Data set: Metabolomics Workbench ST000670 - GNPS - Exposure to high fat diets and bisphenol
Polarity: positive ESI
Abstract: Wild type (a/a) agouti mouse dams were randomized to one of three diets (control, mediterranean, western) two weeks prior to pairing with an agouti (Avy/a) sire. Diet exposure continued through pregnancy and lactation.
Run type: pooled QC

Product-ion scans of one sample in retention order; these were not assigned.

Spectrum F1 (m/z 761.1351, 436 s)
≤ 5 %: 759.6342. 5–25 %: 185.0762. > 25 %: 184.0737.

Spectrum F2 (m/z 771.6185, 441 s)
≤ 5 %: 185.0761,630.5507. 5–25 %: 762.5975. > 25 %: 184.0736,771.6077.

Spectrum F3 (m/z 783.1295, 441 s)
≤ 5 %: 185.0771. 5–25 %: 762.5958. > 25 %: 184.0728,771.6046.

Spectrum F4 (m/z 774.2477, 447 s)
≤ 5 %: 429.0872. 5–25 %: 185.0766,355.0695,371.1005,445.1201,774.2499. > 25 %: 184.0729,734.5900.

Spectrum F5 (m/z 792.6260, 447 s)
5–25 %: 185.0758,186.0769. > 25 %: 184.0732,790.6191,792.6229.

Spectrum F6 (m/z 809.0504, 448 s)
≤ 5 %: 185.0756,186.0769,624.5637,626.5127,748.5541,750.5060,791.6298. 5–25 %: 625.5201,625.5679,626.5778,750.5654,788.6110,790.6172. > 25 %: 184.0725,749.5614,792.6223.

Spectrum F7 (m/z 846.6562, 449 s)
≤ 5 %: 605.3119. 5–25 %: 184.0730. > 25 %: 788.6136,846.6453.

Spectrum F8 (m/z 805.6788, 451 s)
≤ 5 %: 185.0751. > 25 %: 184.0729,775.6546,805.6743.

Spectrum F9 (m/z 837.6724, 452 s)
≤ 5 %: 632.5661,777.5316. 5–25 %: 654.5491,778.5417. > 25 %: 184.0732,814.6278,837.6736.

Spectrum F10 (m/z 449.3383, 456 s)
≤ 5 %: 184.0786,258.0407. 5–25 %: 59.0835,198.9651,250.2544. > 25 %: 59.0622,449.3333.

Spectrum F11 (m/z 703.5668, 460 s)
5–25 %: 184.0733,383.1412. > 25 %: 439.2022,495.2662,551.3287,607.3903,663.4522,703.5706.

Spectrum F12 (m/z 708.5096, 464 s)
≤ 5 %: 203.1806,337.2766,567.5656. 5–25 %: 269.2251,287.2373,313.2691,361.2733,495.2651,551.3254,607.3864. > 25 %: 339.2896,575.5039,625.5188,643.5260,660.5543,663.4513,708.5085.

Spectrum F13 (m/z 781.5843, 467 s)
≤ 5 %: 389.3028,630.6158. 5–25 %: 184.0733,390.3054,631.6196,748.6202. > 25 %: 772.6157,781.5821.

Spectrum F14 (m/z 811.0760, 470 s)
≤ 5 %: 776.5838. 5–25 %: 628.5908,787.6647. > 25 %: 184.0729,626.5810,627.5856,750.5734,751.5779,752.5795.

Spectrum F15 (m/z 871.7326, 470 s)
5–25 %: 184.0731,810.6493,811.6570,871.7333. > 25 %: 813.6812.

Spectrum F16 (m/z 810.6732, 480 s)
≤ 5 %: 625.5153,749.5043,750.5756,784.6618. 5–25 %: 264.2681,612.6044,627.5836,648.6277,766.6559,784.5822. > 25 %: 184.0730,630.6158,751.5787,792.6689,808.5790.

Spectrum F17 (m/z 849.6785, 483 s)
≤ 5 %: 184.0725,314.2771,340.2918,341.2959,614.5592,791.6362. 5–25 %: 579.5242,666.6118,790.6029. > 25 %: 849.6727.

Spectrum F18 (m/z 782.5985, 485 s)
≤ 5 %: 420.3216,641.5853,723.4867. 5–25 %: 339.2890,363.2878,603.5316. > 25 %: 184.0729,311.2948,666.6359.

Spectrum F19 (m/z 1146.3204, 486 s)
≤ 5 %: 876.6762. 5–25 %: 715.5941,839.5880,1146.3213. > 25 %: 898.6606.

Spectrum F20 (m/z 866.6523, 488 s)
≤ 5 %: 167.0540,225.0427,239.0941,285.0091,299.0602,341.0179,342.9968,418.9954,475.0047,808.5855. 5–25 %: 184.0726,355.0690,359.0283,429.0882,684.2004. > 25 %: 866.6619.

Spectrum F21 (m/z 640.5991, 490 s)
≤ 5 %: 604.5360,623.5504. 5–25 %: 339.2871,340.2926,341.2966,603.5315,603.5880. > 25 %: 605.5399.

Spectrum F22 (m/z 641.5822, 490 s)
≤ 5 %: 342.3042,603.5344. 5–25 %: 339.2868,340.2928,341.2962,604.5339,641.5807. > 25 %: 605.5396,606.5410.

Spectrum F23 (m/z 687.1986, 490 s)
≤ 5 %: 223.0783,225.0447,239.0922,240.0951,299.0625,300.0650,301.0561,339.2896,340.2924,341.2938,342.0206,342.3052,343.0116,343.3061,355.0675,356.0702,357.0671,358.0688,359.0276,360.0281,361.0243,362.0262,429.0922,491.0541,604.5359,640.5782,641.5077,670.1662,685.0057. 5–25 %: 430.0875,431.0884,432.0859,605.5381,606.5447,641.5828. > 25 %: 687.1996.

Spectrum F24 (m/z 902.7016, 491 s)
5–25 %: 184.0723,867.7045. > 25 %: 640.5968,764.5906,823.6633,902.6975.

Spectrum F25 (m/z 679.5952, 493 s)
≤ 5 %: 219.1772,264.2678,381.2997. 5–25 %: 337.2731,339.2886,365.3042,367.3215,382.3034,628.6011,646.6169,647.5546. > 25 %: 59.0626,629.5467,664.5812.

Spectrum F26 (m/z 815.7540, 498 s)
≤ 5 %: 125.0003,184.9608,758.5699. 5–25 %: 797.6871,813.0851. > 25 %: 184.0734.

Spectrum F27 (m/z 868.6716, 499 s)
≤ 5 %: 816.6865,817.7004. 5–25 %: 779.6074,810.5965,815.6906,816.7111,837.6743,838.6828,839.6860. > 25 %: 184.0733,827.6913,868.6766.

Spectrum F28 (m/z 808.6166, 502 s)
≤ 5 %: 264.2713,269.2227,392.3890,484.2793,617.5515,625.5146,632.5661,667.6050,712.5896,749.5053,755.6052,755.6419,773.7097,805.9666. 5–25 %: 184.0727,361.2729,448.3542,614.6244,632.6321,773.6489. > 25 %: 808.6108.

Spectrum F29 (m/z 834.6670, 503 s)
≤ 5 %: 185.0769,361.2725,474.3690,632.6284,693.6153,798.6896. > 25 %: 184.0739,816.6986,834.6735.

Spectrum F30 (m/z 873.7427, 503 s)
5–25 %: 184.0732,654.6140,873.7488. > 25 %: 778.6038,815.6971,837.6783.

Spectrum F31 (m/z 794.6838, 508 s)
≤ 5 %: 252.2682,262.2523,280.2599,282.2808,477.3929,494.3905,495.3927,503.4082,521.3836,577.5155,598.5928,602.6228,605.5429,614.6185,632.6279,634.6136,653.5521,759.6441,777.6465. 5–25 %: 184.0729,264.2681,616.6010. > 25 %: 794.6816.

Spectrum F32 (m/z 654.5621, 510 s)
≤ 5 %: 355.2820,549.4877,600.6046. 5–25 %: 252.2676,282.2782,381.3007,612.6066,636.6245,648.6276,654.5618. > 25 %: 264.2681,630.6141.

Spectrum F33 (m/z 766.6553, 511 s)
≤ 5 %: 184.0732,311.2924,369.3472,605.5480,630.6157,648.6234,654.6425. 5–25 %: 339.2888,367.3203,467.3728,577.5164,631.5601. > 25 %: 493.3841,666.6336,766.6496.

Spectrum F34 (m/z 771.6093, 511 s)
≤ 5 %: 184.0733,369.3488,489.3487,515.3647,599.4921,605.5432,666.6292,667.5154,670.6071,749.6179,766.5264. 5–25 %: 467.3710,493.3868,577.5141,766.5720. > 25 %: 766.6491,771.6054.

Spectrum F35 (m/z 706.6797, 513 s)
≤ 5 %: 147.1175,161.1323,175.1483,243.2097,259.2406. 5–25 %: 59.0629,663.5701. > 25 %: 369.3515,698.6061,706.6768.

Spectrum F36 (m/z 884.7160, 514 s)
5–25 %: 184.0736. > 25 %: 849.6918,878.6970,884.7032.

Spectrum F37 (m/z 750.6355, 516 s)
5–25 %: 369.3517,370.3546,722.6102. > 25 %: 739.6326,750.6356.

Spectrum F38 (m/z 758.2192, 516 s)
≤ 5 %: 147.0658,149.0450,184.0736,221.0849,225.0437,239.0953,285.0093,295.1039,326.9667,341.0186,344.9768,369.1219,475.0024,739.6281,741.1953,750.6348,755.7949. 5–25 %: 281.0521,299.0628,355.0706,359.0291,415.0378,429.0900,503.1086. > 25 %: 758.2198.

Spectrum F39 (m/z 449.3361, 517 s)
≤ 5 %: 121.0307,279.1601. 5–25 %: 59.0625,167.0336,391.2866,449.3386. > 25 %: 149.0236.

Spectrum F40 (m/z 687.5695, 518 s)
≤ 5 %: 257.2276,277.2166,297.2939,301.2183,367.3319,439.2117,477.4389,645.5489,663.6648. 5–25 %: 161.1321,278.2832,279.2876,295.2220,296.2966,319.2315,478.3885,495.2611,551.3260,607.3834,627.6226,663.4492,663.6400. > 25 %: 369.3498,645.6323,663.5684,687.5778.
